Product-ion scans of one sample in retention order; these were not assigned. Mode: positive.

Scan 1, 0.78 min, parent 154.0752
over 40%: 154.0749
10 to 40%: 105.0381 / 144.0271 / 151.0279
up to 10%: 87.0303 / 96.0314 / 96.9958 / 107.9476 / 114.0429 / 125.0022 / 125.0567 / 132.0479 / 132.9761 / 133.0199 / 134.0580 / 134.9846 / 137.1087

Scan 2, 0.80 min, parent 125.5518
over 40%: 114.0408
10 to 40%: 87.0263 / 87.0678 / 93.0247 / 99.0033 / 105.0384 / 105.1082 / 106.9626 / 106.9922 / 113.0373 / 115.0049 / 117.0456
up to 10%: 88.9528 / 97.0026 / 98.9656 / 114.1299

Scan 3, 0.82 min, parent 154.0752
over 40%: 154.0754
10 to 40%: 105.0385
up to 10%: 87.0282 / 96.0327 / 97.0073 / 106.9624 / 106.9922 / 114.0459 / 115.0073 / 116.0616 / 118.0951 / 124.0476 / 125.0542 / 133.0154 / 133.9793 / 134.0602 / 135.0324 / 142.9852 / 144.0293 / 147.0331 / 151.0263 / 152.0346

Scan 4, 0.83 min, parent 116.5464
over 40%: 105.0389 / 114.0429
10 to 40%: 78.0242 / 94.9919 / 96.0328 / 104.8956 / 105.9681
up to 10%: 79.9818 / 98.0079

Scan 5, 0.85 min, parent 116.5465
over 40%: 105.0395 / 114.0428
10 to 40%: 115.0078

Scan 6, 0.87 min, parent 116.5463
over 40%: 105.0389 / 114.0445
10 to 40%: 76.0177 / 87.0275 / 96.0335 / 99.0271 / 115.0088
up to 10%: 97.9910 / 107.0345

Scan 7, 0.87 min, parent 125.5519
over 40%: 96.0366 / 105.0390 / 114.0433 / 117.0433
10 to 40%: 88.9554 / 106.9622 / 106.9886 / 107.9522 / 113.9631 / 115.0063 / 115.0420 / 123.0197
up to 10%: 84.9586 / 89.0146 / 90.8991 / 122.9078

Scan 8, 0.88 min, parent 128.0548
over 40%: 105.0387 / 114.0439
10 to 40%: 87.0285 / 96.0325 / 115.0037 / 117.0470
up to 10%: 80.9913 / 95.8621 / 106.0380 / 123.0448

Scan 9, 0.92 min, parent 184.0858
over 40%: 126.0432 / 154.0756 / 159.9697 / 184.0868
10 to 40%: 114.0432 / 117.0182 / 117.0381 / 125.0298 / 125.9845 / 130.9643 / 131.9738 / 133.9815 / 135.0215 / 142.9875 / 143.9724 / 143.9975 / 157.0024 / 157.9440 / 163.0316 / 166.0001 / 172.9700 / 177.9746

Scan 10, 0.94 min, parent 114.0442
over 40%: 114.0422
10 to 40%: 95.0220 / 96.0337 / 105.0383

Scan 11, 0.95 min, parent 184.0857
over 40%: 126.0429 / 154.0756 / 159.9665 / 184.0863
10 to 40%: 83.0457 / 96.0320 / 105.0396 / 109.1003 / 113.9623 / 120.9814 / 125.9862 / 134.9794 / 141.9608 / 142.9572 / 143.9970 / 144.0212 / 148.9781 / 151.0312 / 154.9579 / 166.9883 / 177.9920
up to 10%: 170.9588

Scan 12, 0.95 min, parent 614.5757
over 40%: 154.0741 / 547.5353 / 548.0276
10 to 40%: 87.0282 / 155.0845 / 156.0730 / 191.0558 / 209.0701 / 293.0149 / 307.1394 / 483.5021 / 487.4743 / 488.8120 / 547.5955 / 556.5350
up to 10%: 308.1456 / 362.9267 / 371.0239 / 480.9222 / 548.3373 / 548.5391 / 549.5404

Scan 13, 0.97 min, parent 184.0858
over 40%: 113.9632 / 133.9765 / 154.0762 / 159.9674 / 184.0853
10 to 40%: 84.9596 / 95.0215 / 117.0583 / 125.9636 / 126.0420 / 134.9682 / 135.0212 / 135.1477 / 142.9839 / 144.0249 / 145.0281 / 153.0298 / 155.0299 / 156.9715 / 162.9759 / 166.9916 / 174.9739

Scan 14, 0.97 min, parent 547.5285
over 40%: 547.5328
10 to 40%: 112.9856 / 133.0137 / 149.0119 / 157.0765 / 189.0576 / 209.0728 / 299.9290 / 305.8446 / 311.2886 / 321.9237 / 325.9285 / 338.8701 / 369.9227 / 370.8994 / 412.5005 / 413.3276 / 440.9306 / 492.8398 / 517.8984 / 521.0500 / 524.1862

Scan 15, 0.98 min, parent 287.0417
over 40%: 154.0756
10 to 40%: 241.0363 / 259.0431
up to 10%: 123.0768 / 125.0531 / 157.0898 / 191.0537 / 207.0342 / 240.0503 / 240.0954 / 249.9055 / 249.9800 / 257.0042 / 260.9391 / 272.8892 / 285.2272 / 287.0375

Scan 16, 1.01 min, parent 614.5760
over 40%: 154.0764 / 547.5391 / 548.0316
10 to 40%: 156.0701 / 307.1478 / 308.1496 / 321.0203 / 435.2828 / 521.0674 / 529.8435 / 548.1322
up to 10%: 133.0172 / 157.0846 / 209.0631 / 333.0048 / 386.0387 / 468.9805 / 471.9444 / 483.0712 / 485.0581 / 527.9586 / 531.0557

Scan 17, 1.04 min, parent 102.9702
over 40%: 84.9596
10 to 40%: 88.0252 / 97.0305 / 102.9686
up to 10%: 79.0158

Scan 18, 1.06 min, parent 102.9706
over 40%: 84.9594 / 99.5309
10 to 40%: 102.9694

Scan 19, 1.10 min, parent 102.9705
over 40%: 84.9602
10 to 40%: 79.0204 / 88.0223 / 97.0238 / 101.0522 / 102.9724
up to 10%: 88.0647

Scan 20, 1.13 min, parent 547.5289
over 40%: 547.5224
10 to 40%: 115.9612 / 133.9708 / 157.0912 / 245.9265 / 247.9202 / 295.8603 / 324.8681 / 384.9347 / 389.8972 / 395.2278 / 413.2621 / 429.8061 / 437.8424 / 446.8790 / 451.3329 / 484.8925 / 486.8072 / 502.1303 / 510.8504 / 524.2923 / 526.9839

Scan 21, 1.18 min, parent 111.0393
over 40%: 81.5206 / 88.0238 / 99.5298 / 108.5356
up to 10%: 88.5256 / 93.7611 / 100.6988

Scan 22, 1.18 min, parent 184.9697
over 40%: 184.9704
10 to 40%: 124.9748 / 133.9862 / 136.9511 / 142.9832 / 145.0645 / 145.9486 / 164.9635 / 166.9899 / 172.9632
up to 10%: 85.9625 / 97.9575 / 106.9597 / 132.9465 / 143.0712 / 159.9951

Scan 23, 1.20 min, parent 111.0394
over 40%: 88.0255 / 99.0127 / 109.0369
10 to 40%: 97.0456 / 111.0433

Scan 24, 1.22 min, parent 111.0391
over 40%: 87.0059 / 91.0296 / 99.0110 / 109.0436

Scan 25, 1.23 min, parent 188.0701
over 40%: 170.9608 / 188.0734
10 to 40%: 141.9625 / 143.9961 / 146.0079 / 146.0547 / 146.0783 / 148.9378 / 152.9495 / 170.0577 / 170.9325
up to 10%: 131.1677 / 164.1867

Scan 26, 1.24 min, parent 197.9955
over 40%: 153.0205 / 156.9736 / 167.0404 / 170.9654 / 175.0004 / 176.9828 / 178.9571 / 180.9480 / 188.9692 / 193.9871
10 to 40%: 139.9462 / 178.8215 / 192.9923 / 194.8991
up to 10%: 131.0685 / 179.1477

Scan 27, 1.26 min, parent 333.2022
over 40%: 333.2014
10 to 40%: 182.1444 / 231.8918 / 277.9158 / 294.9171 / 312.9295 / 313.9317 / 331.2118
up to 10%: 104.0749 / 149.0657 / 206.8870 / 232.9409 / 258.0614 / 259.8960 / 274.8846 / 276.9039 / 294.1099 / 296.9115 / 305.0919 / 314.9237 / 322.9111 / 330.9386

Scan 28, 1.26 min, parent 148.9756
over 40%: 84.9573 / 92.9425 / 104.9076 / 105.0383 / 115.0088 / 117.0448 / 120.9813 / 124.9755 / 131.9696 / 139.0514
10 to 40%: 130.0127 / 134.9376

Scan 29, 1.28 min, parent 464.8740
over 40%: 293.0180 / 320.8754 / 332.8637 / 359.8716 / 369.3711 / 374.8178 / 379.4306 / 400.9237 / 410.8384 / 411.4995 / 412.8547 / 428.8553 / 429.8507 / 435.3102 / 436.8512 / 446.8739 / 464.8807
10 to 40%: 282.8849 / 314.8470 / 335.8632 / 336.8890 / 447.4207

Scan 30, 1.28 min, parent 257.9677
over 40%: 105.0362 / 115.0788 / 143.9987 / 152.9522 / 157.0828 / 184.9324 / 198.9283 / 199.0385 / 210.9669 / 220.9026 / 234.0575 / 237.0641 / 239.1524 / 240.1554 / 248.9478
10 to 40%: 194.9086 / 219.0555 / 234.9456 / 234.9906 / 241.1612 / 241.2260 / 252.9242

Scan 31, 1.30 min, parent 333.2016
over 40%: 333.2011
10 to 40%: 104.0678 / 148.0956 / 237.0675 / 296.9201 / 313.9296 / 331.2143
up to 10%: 129.0551 / 148.1238 / 170.1161 / 218.8910 / 255.8510 / 258.8960 / 275.3051 / 290.9034 / 294.8799 / 294.9178 / 295.9156 / 306.1214 / 312.9252 / 316.8795 / 325.9391

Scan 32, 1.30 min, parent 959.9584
over 40%: 957.9954 / 959.9601
10 to 40%: 396.8463 / 451.4807 / 498.4853 / 561.8968 / 566.9478 / 592.6651 / 651.7554 / 671.2013 / 713.9525 / 732.2354 / 819.6949 / 866.4896 / 880.1418 / 912.6363 / 941.4915
up to 10%: 256.9611 / 745.2406 / 789.9882

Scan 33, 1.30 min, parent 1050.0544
over 40%: 129.0526
10 to 40%: 130.1624
up to 10%: 453.9620 / 573.7538 / 819.7601 / 833.0970 / 868.6503 / 880.6346 / 937.7123 / 1005.9496 / 1005.9919 / 1006.9329

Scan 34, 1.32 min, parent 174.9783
over 40%: 134.9799 / 142.9882 / 154.0680 / 156.9737 / 158.0028 / 165.9579
10 to 40%: 106.9946 / 128.0134 / 135.9749 / 152.9993 / 157.0026 / 158.9730 / 173.0876

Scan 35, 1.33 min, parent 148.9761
over 40%: 84.9599
10 to 40%: 105.0422 / 139.0573

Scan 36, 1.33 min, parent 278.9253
over 40%: 100.9906 / 149.0117 / 173.0572 / 193.9463 / 204.0534 / 207.0643 / 219.0564 / 225.9148 / 230.9261 / 237.0698 / 250.9369 / 251.0750 / 263.0999 / 269.9231 / 270.9181 / 276.9057 / 276.9721 / 277.1039
10 to 40%: 212.9183 / 235.9464 / 249.0985 / 259.9679

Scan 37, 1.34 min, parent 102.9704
over 40%: 84.9606
10 to 40%: 88.0235 / 102.9691
up to 10%: 89.0216

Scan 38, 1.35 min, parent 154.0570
over 40%: 154.0565
10 to 40%: 133.9815
up to 10%: 74.9503 / 88.9323 / 116.9750 / 124.9740 / 125.0033 / 133.0125 / 142.0517

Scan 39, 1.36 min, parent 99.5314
over 40%: 90.5254 / 97.0289 / 99.5314
10 to 40%: 88.0269 / 88.5211 / 97.5293
up to 10%: 90.7822

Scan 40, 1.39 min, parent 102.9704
over 40%: 84.9610 / 102.9709
10 to 40%: 88.0228 / 99.5293

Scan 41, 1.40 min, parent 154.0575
over 40%: 154.0560
10 to 40%: 106.0359 / 118.9458 / 125.0005 / 132.0460 / 133.9812 / 135.0548
up to 10%: 104.0294 / 106.9869 / 119.0379 / 123.0371 / 142.0462

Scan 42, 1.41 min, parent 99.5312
over 40%: 88.0224 / 97.0271
10 to 40%: 79.0162 / 96.0096

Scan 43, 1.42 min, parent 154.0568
over 40%: 154.0569
10 to 40%: 132.0418
up to 10%: 105.0390 / 106.9917 / 112.9876 / 114.0474 / 119.0352 / 133.9764 / 134.9810 / 136.9468 / 141.0499 / 146.1465

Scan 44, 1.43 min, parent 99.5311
over 40%: 88.0213 / 97.0289
10 to 40%: 79.0169 / 80.9944 / 95.9945

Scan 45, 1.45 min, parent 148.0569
over 40%: 139.0515 / 148.0561
10 to 40%: 84.9589 / 89.9664 / 92.9514 / 130.0085 / 131.0707 / 131.9985 / 138.9871 / 142.8304
up to 10%: 87.0377 / 105.0341 / 105.9361 / 135.9774

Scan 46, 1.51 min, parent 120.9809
over 40%: 84.9599
10 to 40%: 102.9700 / 120.9803
up to 10%: 84.9830

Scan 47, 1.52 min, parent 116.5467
over 40%: 87.0275 / 105.0385 / 114.0451
10 to 40%: 98.9585 / 115.0106

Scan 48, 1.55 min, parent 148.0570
over 40%: 139.0522 / 148.0556
10 to 40%: 88.9564 / 105.0391 / 133.9783 / 135.9737
up to 10%: 89.9434 / 117.0424 / 130.9847

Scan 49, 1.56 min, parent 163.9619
over 40%: 106.9623 / 133.9801 / 143.0414 / 145.0051
10 to 40%: 84.9901 / 124.9901

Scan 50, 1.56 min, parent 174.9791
over 40%: 174.9830
10 to 40%: 125.0022
up to 10%: 87.0452 / 106.9924 / 116.9773 / 128.0233 / 134.0073 / 134.9751 / 138.9635 / 138.9997 / 147.0489 / 154.0578 / 156.9734 / 158.0020 / 158.0321 / 158.9741 / 159.0743

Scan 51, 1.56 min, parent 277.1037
over 40%: 277.1048
10 to 40%: 219.0725 / 221.9184 / 234.9584 / 253.9572 / 266.9543
up to 10%: 93.0693 / 188.9719 / 194.9048 / 198.9328 / 205.0897 / 212.9173 / 212.9329 / 216.9440 / 217.9420 / 230.9325 / 233.8867 / 248.9032 / 248.9392 / 252.9643 / 257.2499 / 258.9701

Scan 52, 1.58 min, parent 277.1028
over 40%: 234.9522 / 277.1039
10 to 40%: 212.9179 / 216.9476 / 233.8937 / 248.9397 / 252.9605 / 269.9164
up to 10%: 100.9921 / 163.0271 / 189.0538 / 191.0626 / 213.9164 / 217.9380 / 219.0577 / 230.9332 / 235.9491 / 242.9053 / 251.9073 / 253.9580 / 254.8808 / 259.9683

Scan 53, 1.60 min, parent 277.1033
over 40%: 277.1057
10 to 40%: 230.9278 / 234.9556 / 248.9394 / 250.9357 / 266.9542 / 267.9584
up to 10%: 158.9826 / 171.9582 / 194.9067 / 200.9474 / 207.0256 / 212.9215 / 218.0089 / 224.8975 / 235.9553 / 236.0289 / 237.0681 / 252.9658 / 258.9087 / 266.7778 / 268.9487

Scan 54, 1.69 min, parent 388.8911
over 40%: 388.8888
10 to 40%: 96.9810 / 274.9073 / 277.8925 / 291.8893 / 293.8967 / 298.8367 / 299.0233 / 310.9157 / 314.8606 / 316.8575 / 322.3785 / 336.8679 / 338.8868 / 341.8758 / 345.1582 / 348.1901 / 352.8701 / 366.8726 / 370.8605 / 371.9084 / 378.7384

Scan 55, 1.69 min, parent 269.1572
over 40%: 234.9521 / 239.1469 / 252.9606 / 269.1590
10 to 40%: 145.0872 / 147.0218 / 188.8915 / 198.9298 / 204.9339 / 216.9415 / 232.9265 / 235.0303 / 246.9332 / 248.9398 / 251.9887 / 257.2543 / 261.9149 / 267.1179
up to 10%: 199.1006 / 215.9279 / 250.9388 / 262.0995

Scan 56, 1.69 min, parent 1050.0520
over 40%: 129.0527
10 to 40%: 130.0563 / 404.2738 / 555.8002 / 753.1573 / 946.6158 / 1005.9680
up to 10%: 129.0806 / 131.0535 / 668.7048 / 735.9436 / 867.9527 / 894.0797 / 943.9890

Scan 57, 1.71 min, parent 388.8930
over 40%: 299.0749 / 354.8797 / 388.8918
10 to 40%: 203.9270 / 244.9080 / 281.9913 / 293.1161 / 296.8279 / 303.9215 / 310.9196 / 316.8543 / 318.8694 / 321.8563 / 327.8817 / 336.8772 / 350.8712 / 352.8682 / 365.8501 / 368.8763 / 370.8871 / 371.8809 / 384.9268

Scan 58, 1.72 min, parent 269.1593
over 40%: 234.9526 / 252.9650 / 269.1617
10 to 40%: 133.1064 / 134.0963 / 145.0888 / 151.0983 / 157.0799 / 163.0968 / 194.9079 / 198.9240 / 214.9563 / 216.9402 / 216.9681 / 226.9414 / 227.9121 / 235.0001 / 248.9531 / 250.9411 / 264.9135
up to 10%: 222.9397 / 234.8997

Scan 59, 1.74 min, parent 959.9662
over 40%: 959.9609
10 to 40%: 335.9163 / 566.7809 / 609.7769 / 708.3193 / 747.6564 / 780.7048 / 796.2258 / 831.1357 / 950.0017 / 951.4758 / 957.9924
up to 10%: 234.9237 / 326.6831 / 434.7627 / 604.7262 / 790.9932 / 825.9818 / 925.0054 / 950.9367 / 957.9042

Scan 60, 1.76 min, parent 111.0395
over 40%: 74.9758 / 88.0255 / 97.0297
10 to 40%: 87.0005 / 100.0309

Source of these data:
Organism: Homo sapiens
Mass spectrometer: maXis
Study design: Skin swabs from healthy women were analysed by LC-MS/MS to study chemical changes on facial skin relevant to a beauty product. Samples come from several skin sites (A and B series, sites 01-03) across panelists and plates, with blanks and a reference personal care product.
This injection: clinical group: healthy; material: facial skin swab; method: C18 reverse phase, ESI positive, maXis; extract: ethanol-water 1:1
Project: Shiseido skin samples
MassIVE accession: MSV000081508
